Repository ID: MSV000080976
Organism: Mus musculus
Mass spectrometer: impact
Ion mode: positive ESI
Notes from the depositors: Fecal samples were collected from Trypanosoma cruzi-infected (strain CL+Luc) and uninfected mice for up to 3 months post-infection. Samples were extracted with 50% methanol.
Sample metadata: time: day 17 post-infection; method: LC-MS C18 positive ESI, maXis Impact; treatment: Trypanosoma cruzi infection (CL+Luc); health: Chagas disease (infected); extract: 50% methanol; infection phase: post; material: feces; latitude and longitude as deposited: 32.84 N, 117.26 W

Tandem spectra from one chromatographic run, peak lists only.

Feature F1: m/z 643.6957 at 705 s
<peaks>
99.086 : 22
389.247 : 27
432.273 : 23
438.291 : 34
439.276 : 23
447.295 : 35
467.311 : 29
467.814 : 27
475.309 : 24
479.285 : 21
489.325 : 34
496.333 : 31
496.835 : 32
518.351 : 27
518.845 : 27
525.350 : 37
525.854 : 30
526.339 : 22
540.353 : 23
541.356 : 22
547.363 : 25
583.399 : 25
607.398 : 22
640.413 : 85
640.915 : 100
641.424 : 57
641.683 : 39
641.936 : 37
</peaks>

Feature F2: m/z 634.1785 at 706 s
<peaks>
90.983 : 6
117.097 : 3
158.969 : 8
175.139 : 3
226.956 : 20
362.926 : 3
402.262 : 2
417.272 : 3
419.268 : 2
424.275 : 3
432.274 : 3
447.288 : 3
461.297 : 3
475.317 : 2
482.310 : 3
496.329 : 3
497.327 : 2
511.339 : 3
519.337 : 3
525.348 : 4
540.353 : 3
548.349 : 3
591.906 : 3
630.675 : 6
630.926 : 6
631.407 : 11
632.417 : 6
634.178 : 100
</peaks>

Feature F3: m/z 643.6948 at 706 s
<peaks>
133.092 : 24
363.203 : 24
389.255 : 28
396.239 : 24
402.259 : 26
425.270 : 25
431.280 : 24
438.291 : 38
438.788 : 28
439.280 : 23
446.288 : 25
447.298 : 32
467.318 : 50
467.816 : 22
468.308 : 22
490.311 : 23
496.331 : 40
511.333 : 25
518.344 : 26
525.353 : 37
525.854 : 28
548.349 : 23
554.377 : 37
569.374 : 24
640.410 : 74
640.913 : 100
641.415 : 47
641.934 : 44
</peaks>

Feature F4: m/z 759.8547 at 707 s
<peaks>
117.096 : 7
157.126 : 3
175.138 : 5
380.247 : 3
389.252 : 4
402.257 : 6
409.268 : 5
431.281 : 4
433.277 : 4
438.292 : 4
447.294 : 5
460.302 : 5
467.311 : 5
489.321 : 4
496.331 : 5
505.333 : 4
518.343 : 5
563.381 : 5
621.417 : 4
679.464 : 4
723.484 : 4
737.502 : 5
740.175 : 17
740.509 : 16
740.847 : 7
741.170 : 5
756.496 : 4
759.857 : 100
</peaks>

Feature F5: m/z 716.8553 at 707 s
<peaks>
108.092 : 16
115.081 : 19
117.097 : 37
175.139 : 30
233.179 : 19
371.241 : 16
380.250 : 29
389.253 : 36
409.269 : 45
409.770 : 17
438.290 : 46
438.787 : 17
447.293 : 44
467.313 : 42
467.814 : 21
496.334 : 32
496.835 : 17
505.335 : 45
525.351 : 35
554.376 : 22
563.375 : 33
583.391 : 20
621.418 : 28
679.460 : 29
714.477 : 73
714.726 : 100
714.979 : 79
715.230 : 59
</peaks>

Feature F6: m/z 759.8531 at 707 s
<peaks>
99.088 : 3
117.097 : 7
186.130 : 3
402.261 : 4
409.269 : 4
431.282 : 4
431.780 : 3
433.280 : 3
438.292 : 4
447.294 : 4
460.304 : 5
460.806 : 4
467.308 : 5
489.325 : 6
496.331 : 4
505.338 : 4
518.343 : 4
518.845 : 3
525.354 : 3
563.381 : 4
679.469 : 3
723.485 : 3
737.501 : 3
740.177 : 8
740.511 : 10
740.841 : 6
756.999 : 3
759.857 : 100
</peaks>

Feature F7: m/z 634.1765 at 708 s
<peaks>
81.038 : 3
87.051 : 2
90.983 : 3
158.970 : 7
226.955 : 16
319.177 : 2
361.219 : 2
373.248 : 2
380.246 : 4
409.268 : 2
417.269 : 3
438.290 : 2
460.305 : 2
461.288 : 3
467.315 : 3
496.330 : 4
511.338 : 2
518.348 : 3
519.332 : 2
525.352 : 4
547.368 : 2
548.354 : 2
554.373 : 3
607.400 : 2
631.170 : 2
631.412 : 4
632.407 : 4
634.176 : 100
</peaks>

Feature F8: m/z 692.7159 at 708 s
<peaks>
117.097 : 6
226.953 : 7
410.260 : 8
417.272 : 4
438.291 : 8
446.292 : 4
467.312 : 5
468.308 : 5
482.326 : 4
496.327 : 5
497.317 : 6
504.328 : 4
525.349 : 4
526.343 : 4
533.354 : 5
554.370 : 6
555.358 : 5
577.375 : 4
584.391 : 4
613.421 : 5
621.410 : 5
642.433 : 4
679.456 : 5
689.209 : 8
689.456 : 12
689.719 : 5
689.961 : 4
692.715 : 100
</peaks>

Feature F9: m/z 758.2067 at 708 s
<peaks>
117.098 : 39
175.138 : 47
233.179 : 33
373.238 : 34
409.268 : 49
431.281 : 49
433.279 : 42
438.288 : 51
447.296 : 48
460.306 : 45
467.310 : 41
489.322 : 37
496.333 : 55
505.331 : 33
518.345 : 42
525.352 : 36
554.373 : 34
563.375 : 31
679.460 : 40
723.487 : 43
737.500 : 52
740.174 : 44
740.513 : 43
754.852 : 87
755.183 : 100
755.519 : 75
755.854 : 40
756.499 : 44
</peaks>

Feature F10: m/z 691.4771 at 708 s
<peaks>
87.050 : 27
117.098 : 35
133.092 : 26
157.128 : 31
175.139 : 36
395.254 : 44
409.264 : 46
431.278 : 31
438.292 : 46
439.279 : 29
467.306 : 37
475.313 : 35
482.323 : 26
490.314 : 29
496.332 : 34
505.332 : 27
525.354 : 40
547.354 : 26
554.370 : 26
563.371 : 26
584.395 : 29
598.399 : 27
621.411 : 27
688.961 : 93
689.211 : 68
689.457 : 100
689.708 : 47
691.471 : 53
</peaks>

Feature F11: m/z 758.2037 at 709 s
<peaks>
99.087 : 46
117.097 : 72
157.128 : 61
175.136 : 52
389.250 : 47
409.269 : 61
431.284 : 85
438.288 : 80
438.790 : 47
447.295 : 69
460.305 : 57
467.312 : 70
489.323 : 74
489.827 : 53
491.321 : 47
496.334 : 69
505.335 : 65
518.343 : 63
547.365 : 53
563.376 : 58
621.416 : 64
723.486 : 55
737.502 : 69
740.507 : 47
754.850 : 79
755.184 : 100
755.521 : 80
756.500 : 48
</peaks>

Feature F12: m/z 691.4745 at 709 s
<peaks>
117.096 : 38
175.138 : 56
233.181 : 35
409.268 : 52
431.280 : 30
446.280 : 30
447.293 : 41
453.294 : 29
467.307 : 28
475.309 : 30
496.325 : 37
525.358 : 31
540.357 : 30
554.368 : 33
555.366 : 37
563.367 : 26
583.392 : 33
599.390 : 27
612.411 : 28
613.405 : 30
621.412 : 38
678.196 : 26
679.465 : 30
688.954 : 58
689.208 : 100
689.461 : 79
689.716 : 34
691.473 : 73
</peaks>

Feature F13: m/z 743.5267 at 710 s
<peaks>
117.098 : 6
175.138 : 5
380.248 : 4
389.255 : 5
409.271 : 7
438.289 : 6
447.296 : 6
467.311 : 5
496.333 : 6
496.830 : 4
505.335 : 5
525.355 : 5
554.372 : 5
621.414 : 5
679.456 : 4
725.499 : 30
725.832 : 35
726.166 : 14
726.506 : 6
737.505 : 5
739.998 : 4
740.175 : 64
740.250 : 4
740.508 : 100
740.843 : 63
741.178 : 28
741.509 : 13
741.843 : 5
</peaks>

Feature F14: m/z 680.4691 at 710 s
<peaks>
115.082 : 14
117.097 : 17
175.138 : 13
388.249 : 15
439.279 : 16
447.290 : 13
453.298 : 18
461.294 : 14
467.317 : 14
496.330 : 15
505.336 : 13
511.337 : 13
525.348 : 14
526.342 : 16
540.858 : 14
555.372 : 15
583.396 : 14
591.392 : 14
667.200 : 18
677.219 : 27
677.413 : 80
677.953 : 79
678.203 : 100
678.419 : 56
678.456 : 72
678.700 : 42
678.964 : 29
680.470 : 44
</peaks>

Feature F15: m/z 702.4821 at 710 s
<peaks>
87.051 : 26
117.096 : 64
157.128 : 28
175.138 : 30
226.957 : 100
366.229 : 26
380.247 : 46
389.250 : 36
409.271 : 30
438.293 : 43
447.292 : 35
467.316 : 41
467.810 : 31
489.323 : 32
496.330 : 39
505.330 : 36
547.369 : 29
554.376 : 25
642.431 : 25
679.441 : 28
681.955 : 55
682.209 : 43
682.464 : 39
698.957 : 56
699.462 : 50
699.717 : 25
699.962 : 54
702.488 : 70
</peaks>

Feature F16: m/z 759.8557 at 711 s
<peaks>
99.087 : 3
117.096 : 5
175.137 : 3
380.250 : 3
389.254 : 3
402.263 : 4
409.270 : 4
431.282 : 5
433.279 : 3
438.290 : 5
447.294 : 4
460.305 : 6
467.314 : 4
489.324 : 5
491.318 : 3
496.332 : 3
505.338 : 3
518.346 : 4
525.351 : 3
547.366 : 3
563.374 : 3
576.385 : 3
621.421 : 3
665.447 : 3
679.460 : 3
723.487 : 3
737.501 : 4
759.857 : 100
</peaks>

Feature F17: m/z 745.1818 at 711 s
<peaks>
117.097 : 6
175.138 : 5
186.129 : 4
380.249 : 7
389.254 : 6
409.271 : 8
438.291 : 9
438.791 : 5
447.296 : 8
467.311 : 10
467.811 : 5
496.334 : 8
496.833 : 4
505.338 : 5
525.353 : 7
525.854 : 4
554.373 : 6
563.380 : 5
621.420 : 6
679.463 : 7
725.500 : 27
725.835 : 32
726.170 : 19
726.504 : 9
737.499 : 9
741.510 : 4
743.509 : 4
745.181 : 100
</peaks>

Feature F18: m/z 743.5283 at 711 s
<peaks>
117.097 : 11
175.138 : 11
380.248 : 9
389.253 : 9
409.270 : 16
438.290 : 12
447.297 : 14
467.311 : 21
496.330 : 14
505.335 : 12
525.351 : 11
525.854 : 7
554.374 : 8
563.378 : 10
583.398 : 8
621.421 : 11
679.462 : 12
725.500 : 39
725.836 : 38
726.169 : 17
726.501 : 7
737.502 : 14
740.176 : 60
740.244 : 11
740.508 : 100
740.844 : 60
741.179 : 36
741.511 : 11
</peaks>

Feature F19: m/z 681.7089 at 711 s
<peaks>
87.052 : 5
99.088 : 3
117.095 : 3
157.128 : 5
388.245 : 4
410.262 : 4
417.266 : 3
424.278 : 4
439.284 : 5
468.307 : 5
475.307 : 4
482.315 : 5
490.313 : 5
497.324 : 6
504.332 : 4
512.330 : 4
525.362 : 4
548.357 : 4
554.374 : 4
591.400 : 3
599.401 : 3
613.402 : 4
620.410 : 5
678.203 : 12
678.448 : 12
678.958 : 5
679.457 : 6
681.708 : 100
</peaks>

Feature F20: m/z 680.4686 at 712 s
<peaks>
87.051 : 16
117.097 : 23
175.139 : 17
233.180 : 16
403.249 : 17
446.287 : 17
446.789 : 18
447.293 : 18
467.314 : 17
477.309 : 16
504.329 : 19
519.336 : 17
525.352 : 22
525.853 : 18
541.342 : 16
577.372 : 17
583.388 : 16
591.393 : 22
613.404 : 18
677.215 : 17
677.406 : 82
677.704 : 18
677.954 : 64
678.206 : 100
678.452 : 73
678.708 : 31
678.962 : 17
680.464 : 43
</peaks>

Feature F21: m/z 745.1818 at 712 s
<peaks>
117.097 : 5
175.139 : 4
186.129 : 3
380.251 : 6
389.253 : 5
409.267 : 8
438.291 : 9
438.792 : 4
447.295 : 7
467.312 : 8
467.813 : 5
496.332 : 7
496.833 : 4
505.337 : 6
525.352 : 6
525.857 : 3
554.372 : 5
554.876 : 3
563.377 : 5
583.395 : 3
621.417 : 5
679.461 : 5
725.501 : 15
725.834 : 14
726.168 : 9
726.502 : 4
737.501 : 7
745.181 : 100
</peaks>

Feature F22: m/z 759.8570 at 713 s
<peaks>
117.097 : 3
175.138 : 3
373.241 : 3
375.237 : 2
380.249 : 3
389.254 : 3
402.261 : 3
409.271 : 4
431.281 : 4
433.279 : 3
438.292 : 5
438.790 : 3
447.292 : 3
460.304 : 5
467.310 : 3
489.320 : 4
496.331 : 4
505.338 : 3
518.345 : 4
525.353 : 4
547.365 : 4
563.378 : 3
576.389 : 3
621.418 : 3
679.460 : 3
723.487 : 3
737.503 : 3
759.857 : 100
</peaks>

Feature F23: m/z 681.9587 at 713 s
<peaks>
117.097 : 6
133.092 : 5
175.140 : 4
351.229 : 4
403.255 : 6
410.256 : 5
424.273 : 5
439.282 : 6
461.293 : 5
475.306 : 4
483.311 : 4
489.322 : 4
496.334 : 4
497.325 : 5
504.329 : 8
525.354 : 5
533.350 : 4
540.359 : 4
555.355 : 5
562.370 : 5
563.374 : 5
583.394 : 6
612.410 : 4
613.914 : 5
678.450 : 12
678.712 : 6
679.448 : 6
681.959 : 100
</peaks>

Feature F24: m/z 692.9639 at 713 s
<peaks>
99.087 : 6
117.097 : 6
175.138 : 5
197.118 : 5
226.957 : 6
380.246 : 5
389.254 : 5
409.274 : 9
409.773 : 5
438.293 : 9
446.292 : 5
447.294 : 7
460.298 : 6
467.302 : 7
496.331 : 5
497.329 : 5
511.344 : 5
525.353 : 10
547.363 : 5
554.374 : 6
555.363 : 6
556.366 : 5
563.367 : 5
583.394 : 6
612.413 : 6
681.451 : 5
690.455 : 5
692.966 : 100
</peaks>

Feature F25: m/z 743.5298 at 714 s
<peaks>
117.097 : 37
175.138 : 24
186.130 : 23
380.251 : 29
389.253 : 41
409.271 : 45
438.292 : 62
438.791 : 36
447.295 : 56
467.312 : 66
467.814 : 31
496.332 : 61
505.338 : 46
525.353 : 50
525.854 : 23
554.374 : 29
563.377 : 37
583.393 : 24
621.420 : 42
679.461 : 50
725.499 : 40
725.834 : 43
737.504 : 47
740.177 : 52
740.249 : 30
740.507 : 100
740.844 : 55
741.179 : 33
</peaks>

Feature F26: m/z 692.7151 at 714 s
<peaks>
87.051 : 4
117.096 : 7
175.138 : 5
371.244 : 4
380.251 : 6
409.268 : 7
438.290 : 11
447.296 : 6
460.304 : 4
467.309 : 6
467.809 : 4
475.317 : 4
489.324 : 6
496.335 : 9
497.329 : 4
518.346 : 4
525.354 : 6
525.856 : 4
554.371 : 6
555.367 : 4
583.398 : 7
612.419 : 6
621.420 : 4
679.458 : 5
689.457 : 5
690.463 : 7
692.717 : 100
</peaks>

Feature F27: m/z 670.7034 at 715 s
<peaks>
87.052 : 3
117.098 : 4
151.090 : 3
158.973 : 3
395.255 : 5
410.260 : 3
439.283 : 4
446.295 : 3
468.307 : 3
475.308 : 4
504.833 : 3
511.332 : 4
533.343 : 4
540.367 : 4
555.362 : 4
577.878 : 3
584.386 : 4
591.396 : 3
613.406 : 3
620.415 : 3
635.415 : 4
637.410 : 3
667.199 : 13
667.450 : 17
667.703 : 9
667.951 : 3
668.118 : 3
670.700 : 100
</peaks>

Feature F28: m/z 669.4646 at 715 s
<peaks>
87.052 : 23
99.087 : 18
117.098 : 23
157.129 : 19
158.970 : 32
226.957 : 45
417.264 : 22
439.282 : 24
446.289 : 25
475.307 : 24
496.330 : 20
497.323 : 17
504.836 : 19
511.339 : 16
533.350 : 24
555.362 : 19
562.873 : 19
584.386 : 18
665.955 : 41
666.211 : 100
666.457 : 78
666.704 : 49
666.953 : 86
667.107 : 22
667.200 : 84
667.449 : 95
667.696 : 28
667.948 : 21
</peaks>

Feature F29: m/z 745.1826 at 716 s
<peaks>
117.097 : 4
175.138 : 3
186.130 : 3
351.230 : 3
380.249 : 6
389.254 : 5
409.271 : 7
409.774 : 3
438.292 : 8
438.794 : 4
447.296 : 6
467.313 : 8
467.814 : 4
496.333 : 6
496.836 : 4
505.337 : 4
525.354 : 5
525.857 : 3
554.376 : 5
554.878 : 3
563.379 : 4
583.394 : 3
621.421 : 5
679.462 : 6
725.499 : 3
725.836 : 3
737.504 : 6
745.183 : 100
</peaks>

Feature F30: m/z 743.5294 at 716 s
<peaks>
117.098 : 51
175.139 : 44
233.179 : 30
380.249 : 54
389.255 : 54
409.270 : 82
409.772 : 32
438.291 : 88
438.794 : 38
447.294 : 90
467.312 : 100
467.813 : 47
496.333 : 72
496.833 : 48
505.338 : 65
525.355 : 72
525.857 : 36
554.375 : 50
554.878 : 36
563.378 : 59
621.419 : 67
679.461 : 69
725.833 : 33
737.503 : 85
740.177 : 36
740.245 : 34
740.509 : 72
740.841 : 32
</peaks>

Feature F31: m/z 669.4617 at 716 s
<peaks>
108.093 : 17
115.081 : 20
117.096 : 20
158.971 : 22
175.138 : 20
226.955 : 47
391.231 : 17
395.257 : 20
417.268 : 23
424.278 : 17
447.295 : 25
467.303 : 17
496.335 : 17
497.325 : 18
504.832 : 18
519.337 : 22
533.353 : 17
570.369 : 19
583.386 : 18
606.908 : 17
665.956 : 46
666.212 : 98
666.462 : 84
666.711 : 50
666.953 : 100
667.196 : 66
667.448 : 69
667.696 : 43
</peaks>

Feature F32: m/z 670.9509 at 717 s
<peaks>
157.129 : 3
226.956 : 5
388.246 : 5
409.267 : 4
417.269 : 4
419.266 : 3
424.274 : 5
431.283 : 3
439.281 : 4
446.290 : 4
447.286 : 3
460.302 : 4
461.298 : 4
467.310 : 4
475.310 : 6
475.811 : 3
482.316 : 3
490.316 : 3
497.326 : 5
504.332 : 4
511.342 : 6
525.358 : 4
533.354 : 3
533.855 : 3
540.357 : 4
667.443 : 10
669.432 : 18
670.954 : 100
</peaks>

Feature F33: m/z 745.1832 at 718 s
<peaks>
117.098 : 4
175.139 : 4
186.130 : 3
313.203 : 2
380.250 : 4
380.752 : 2
389.255 : 4
409.272 : 7
409.773 : 3
438.292 : 8
438.793 : 3
447.297 : 6
467.312 : 9
467.815 : 4
496.334 : 6
496.836 : 4
505.340 : 5
525.355 : 6
525.856 : 3
554.375 : 5
554.878 : 3
563.377 : 4
583.397 : 3
621.420 : 5
679.464 : 5
737.505 : 6
738.507 : 3
745.184 : 100
</peaks>

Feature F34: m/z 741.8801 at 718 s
<peaks>
117.098 : 49
175.138 : 40
186.129 : 31
351.229 : 34
380.251 : 55
389.254 : 53
409.271 : 78
409.773 : 36
438.291 : 100
438.796 : 40
447.296 : 72
467.312 : 90
467.815 : 47
496.333 : 82
496.835 : 42
505.336 : 55
525.355 : 76
525.856 : 45
554.377 : 57
554.877 : 34
563.379 : 50
583.398 : 37
612.417 : 33
621.420 : 48
679.464 : 70
737.504 : 81
738.507 : 32
740.248 : 29
</peaks>

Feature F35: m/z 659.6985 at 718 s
<peaks>
117.097 : 4
216.928 : 3
409.264 : 3
419.261 : 3
424.278 : 4
431.283 : 5
438.283 : 3
446.284 : 5
446.786 : 3
453.297 : 5
467.315 : 3
475.315 : 3
482.323 : 3
504.333 : 4
504.832 : 3
511.337 : 4
526.350 : 4
555.372 : 3
563.381 : 3
569.380 : 5
591.389 : 3
645.445 : 4
655.936 : 5
656.192 : 26
656.441 : 14
656.692 : 12
656.951 : 6
659.696 : 100
</peaks>

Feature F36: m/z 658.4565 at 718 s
<peaks>
175.140 : 11
226.958 : 12
409.274 : 9
410.266 : 9
424.277 : 12
431.289 : 12
438.289 : 10
439.276 : 9
446.288 : 10
453.285 : 9
467.316 : 10
468.305 : 14
475.311 : 11
482.320 : 10
489.318 : 10
496.827 : 11
504.326 : 10
533.347 : 11
555.375 : 9
569.375 : 11
651.437 : 9
655.438 : 9
655.942 : 74
656.191 : 100
656.444 : 92
656.692 : 54
656.941 : 20
</peaks>

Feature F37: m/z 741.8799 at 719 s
<peaks>
117.098 : 50
175.138 : 43
186.130 : 33
351.229 : 29
380.251 : 59
389.255 : 59
409.271 : 90
409.772 : 38
438.292 : 100
438.794 : 51
447.297 : 83
467.313 : 98
467.814 : 54
496.334 : 92
496.836 : 46
505.338 : 62
525.354 : 71
525.856 : 46
554.375 : 62
554.878 : 32
563.379 : 54
583.395 : 39
612.417 : 33
621.423 : 60
679.464 : 75
680.466 : 27
737.507 : 77
738.510 : 32
</peaks>

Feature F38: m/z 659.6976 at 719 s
<peaks>
108.093 : 3
117.097 : 5
388.249 : 3
395.255 : 3
402.261 : 3
410.265 : 3
417.270 : 3
424.276 : 4
439.273 : 3
447.293 : 5
453.292 : 4
467.313 : 3
497.324 : 3
511.341 : 3
525.354 : 5
540.363 : 3
555.362 : 3
584.393 : 3
598.404 : 3
613.412 : 4
623.398 : 3
641.431 : 3
656.194 : 12
656.443 : 12
656.698 : 10
656.941 : 3
657.197 : 3
659.698 : 100
</peaks>

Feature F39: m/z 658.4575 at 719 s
<peaks>
175.140 : 13
226.957 : 15
388.248 : 13
402.263 : 14
439.284 : 15
447.299 : 12
454.282 : 11
467.308 : 11
475.811 : 11
477.304 : 9
482.319 : 11
496.327 : 13
511.339 : 10
521.334 : 9
526.341 : 14
533.351 : 12
540.357 : 15
554.367 : 13
555.375 : 12
562.375 : 10
569.382 : 14
621.422 : 13
655.439 : 10
655.939 : 38
656.192 : 100
656.448 : 72
656.698 : 38
656.950 : 21
</peaks>

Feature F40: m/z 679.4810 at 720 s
<peaks>
117.098 : 31
157.129 : 19
175.138 : 18
371.239 : 16
380.249 : 22
409.269 : 28
424.274 : 16
438.290 : 33
438.796 : 22
447.295 : 21
467.311 : 33
489.325 : 26
496.332 : 24
496.839 : 22
505.340 : 16
525.356 : 30
525.858 : 22
554.876 : 20
583.399 : 19
585.379 : 16
614.401 : 16
621.418 : 30
659.445 : 31
659.699 : 53
659.949 : 22
676.961 : 19
677.411 : 100
677.955 : 17
</peaks>

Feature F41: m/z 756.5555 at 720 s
<peaks>
117.099 : 67
175.139 : 60
373.242 : 83
389.254 : 55
402.263 : 67
409.271 : 86
431.282 : 92
433.281 : 67
438.291 : 90
438.794 : 51
447.295 : 63
460.307 : 79
467.314 : 98
467.813 : 50
489.326 : 100
496.333 : 84
505.338 : 68
518.345 : 72
525.356 : 72
547.365 : 79
554.376 : 54
563.379 : 55
576.389 : 51
621.418 : 65
665.449 : 52
679.467 : 68
723.487 : 78
737.505 : 79
</peaks>

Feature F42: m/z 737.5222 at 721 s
<peaks>
87.052 : 25
99.087 : 49
115.083 : 34
117.098 : 100
157.111 : 28
157.127 : 36
175.139 : 61
186.130 : 38
233.180 : 36
331.215 : 27
380.249 : 47
389.254 : 74
409.272 : 68
438.292 : 69
438.794 : 27
447.296 : 81
467.314 : 65
467.813 : 33
496.336 : 70
505.338 : 79
525.355 : 51
525.856 : 25
554.377 : 29
563.379 : 65
621.423 : 68
679.462 : 67
680.468 : 25
735.456 : 35
</peaks>

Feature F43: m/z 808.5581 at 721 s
<peaks>
115.082 : 3
117.098 : 6
157.127 : 3
175.139 : 3
186.130 : 4
409.270 : 3
417.269 : 3
438.296 : 3
446.290 : 4
447.296 : 3
467.313 : 4
475.315 : 4
504.334 : 4
505.335 : 3
525.353 : 3
533.352 : 3
562.375 : 3
563.386 : 3
591.396 : 3
621.424 : 3
679.457 : 3
737.506 : 3
745.182 : 4
753.498 : 3
759.524 : 5
759.855 : 5
795.546 : 3
808.558 : 100
</peaks>

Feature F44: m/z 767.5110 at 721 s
<peaks>
175.139 : 2
226.958 : 4
395.253 : 2
729.497 : 2
744.849 : 77
745.184 : 100
745.518 : 76
745.854 : 42
746.191 : 16
746.525 : 6
746.864 : 2
763.853 : 17
764.190 : 20
764.526 : 14
764.857 : 9
765.195 : 5
765.274 : 3
765.522 : 7
</peaks>

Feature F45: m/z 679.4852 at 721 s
<peaks>
117.097 : 32
175.140 : 16
380.248 : 26
389.257 : 25
409.273 : 30
409.774 : 17
438.295 : 37
447.287 : 20
460.306 : 18
467.311 : 27
496.334 : 32
525.352 : 25
534.343 : 16
554.372 : 25
556.359 : 24
563.371 : 19
583.393 : 16
583.899 : 17
584.387 : 16
621.417 : 22
659.450 : 33
659.699 : 57
659.946 : 44
660.202 : 30
672.438 : 18
677.412 : 100
</peaks>

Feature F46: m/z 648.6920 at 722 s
<peaks>
81.040 : 4
417.269 : 4
431.286 : 6
432.283 : 4
438.296 : 6
446.288 : 5
463.294 : 4
475.320 : 4
489.331 : 5
496.335 : 4
504.331 : 4
511.334 : 4
518.845 : 4
525.357 : 5
533.357 : 5
562.380 : 5
583.396 : 4
591.388 : 5
621.426 : 4
634.174 : 5
645.186 : 28
645.440 : 36
645.694 : 24
645.935 : 8
646.192 : 5
646.429 : 14
646.935 : 11
648.694 : 100
</peaks>

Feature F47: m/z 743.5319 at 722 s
<peaks>
117.098 : 51
175.138 : 47
186.130 : 37
233.179 : 28
380.250 : 59
389.254 : 57
409.271 : 85
409.773 : 34
438.292 : 93
438.792 : 47
447.297 : 83
467.313 : 100
467.813 : 48
496.333 : 96
496.836 : 55
505.338 : 78
525.353 : 80
525.856 : 39
554.375 : 53
554.878 : 34
563.379 : 68
583.396 : 35
583.899 : 30
621.422 : 70
679.464 : 85
680.467 : 30
737.505 : 95
738.508 : 33
</peaks>

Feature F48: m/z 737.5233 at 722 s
<peaks>
108.093 : 34
115.082 : 37
117.097 : 100
157.110 : 32
157.128 : 46
175.138 : 78
186.128 : 43
233.181 : 47
313.202 : 29
351.228 : 30
380.251 : 54
389.254 : 76
409.271 : 73
438.292 : 90
438.794 : 33
447.296 : 98
467.314 : 84
467.816 : 34
496.333 : 71
496.835 : 33
505.338 : 93
525.356 : 61
554.376 : 46
563.379 : 73
583.399 : 35
621.421 : 78
679.465 : 64
735.457 : 31
</peaks>

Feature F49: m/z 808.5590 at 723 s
<peaks>
99.088 : 3
117.097 : 4
157.127 : 3
175.139 : 4
388.248 : 3
405.248 : 4
409.270 : 4
417.271 : 3
438.292 : 3
446.287 : 4
446.790 : 3
447.296 : 4
467.312 : 4
475.311 : 5
475.811 : 4
496.337 : 4
504.332 : 4
525.354 : 5
533.348 : 4
562.375 : 4
563.377 : 3
679.461 : 4
737.505 : 4
745.187 : 4
759.855 : 4
760.195 : 3
795.552 : 3
808.558 : 100
</peaks>

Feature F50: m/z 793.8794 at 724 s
<peaks>
117.097 : 7
157.129 : 4
175.139 : 5
233.180 : 3
380.248 : 4
395.256 : 4
409.272 : 4
419.265 : 3
424.277 : 5
438.291 : 5
453.296 : 5
467.315 : 5
467.810 : 3
477.302 : 3
482.315 : 6
496.331 : 5
505.337 : 3
511.337 : 4
525.352 : 4
540.358 : 5
569.379 : 4
621.418 : 4
744.850 : 12
745.182 : 16
745.519 : 8
745.847 : 4
767.515 : 4
793.881 : 100
</peaks>

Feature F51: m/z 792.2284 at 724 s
<peaks>
87.051 : 29
99.087 : 32
117.097 : 47
157.127 : 49
175.138 : 65
186.130 : 31
395.254 : 35
409.271 : 43
419.267 : 39
424.276 : 45
438.290 : 55
447.297 : 34
453.294 : 37
467.311 : 38
482.313 : 44
496.330 : 40
505.332 : 31
511.345 : 37
525.353 : 36
540.357 : 36
563.381 : 29
621.420 : 37
744.846 : 100
745.178 : 92
745.522 : 73
745.854 : 29
767.510 : 41
789.214 : 36
</peaks>
